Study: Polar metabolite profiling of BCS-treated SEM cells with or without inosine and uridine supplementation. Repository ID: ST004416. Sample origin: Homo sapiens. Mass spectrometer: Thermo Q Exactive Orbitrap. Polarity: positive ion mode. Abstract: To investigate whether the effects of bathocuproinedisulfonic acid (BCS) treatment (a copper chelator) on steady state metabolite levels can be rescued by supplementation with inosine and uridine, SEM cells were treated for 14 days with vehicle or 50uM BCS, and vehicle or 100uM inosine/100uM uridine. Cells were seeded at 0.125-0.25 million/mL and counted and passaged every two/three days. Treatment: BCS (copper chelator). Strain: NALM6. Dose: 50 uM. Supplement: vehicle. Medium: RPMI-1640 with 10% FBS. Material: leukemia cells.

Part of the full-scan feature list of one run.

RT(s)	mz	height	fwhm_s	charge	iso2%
726	184.073	5.0e6	47	-	-
730	156.077	6.0e6	17	-	-
738	116.071	1.9e6	24	1	-
739	133.097	2.9e6	21	1	-
747	523.998	3.3e6	19	1	4
759	156.077	4.9e6	13	-	-
764	366.066	1.8e6	19	1	3
771	156.077	5.7e6	14	-	-
787	156.077	5.2e6	8	-	-
788	322.076	8.1e6	12	1	2
788	246.181	1.1e6	27	1	-
789	344.058	7.8e6	14	1	3
789	360.032	1.5e6	14	-	-
799	156.077	5.9e6	18	1	-
799	165.088	4.3e6	172	-	-
805	147.113	4.9e6	22	1	1
807	155.127	4.8e6	20	-	-
807	130.086	4.8e6	20	-	-
807	137.103	2.5e6	20	-	-
811	156.077	5.6e6	12	-	-
837	118.086	6.5e6	5	-	-
838	175.119	1.5e8	36	1	-
838	158.092	1.6e6	32	-	-
839	176.116	2.2e6	34	-	-
839	197.101	1.2e6	25	1	-
843	185.127	2.0e7	33	-	-
843	175.127	1.2e6	27	-	-
844	146.165	1.9e6	21	1	-
883	156.077	3.6e6	36	-	-
895	156.077	3.6e6	20	-	-
940	175.119	6.3e6	29	-	-
940	156.077	2.6e6	29	-	-
972	175.119	4.4e6	11	-	-
972	156.077	2.1e6	14	-	-
980	146.165	2.1e6	70	-	-
990	175.119	4.0e6	13	-	-
999	165.087	2.7e6	13	-	-
1012	165.087	3.5e6	26	-	-
1021	146.165	3.5e6	45	-	-
1040	146.165	3.9e6	16	-	-
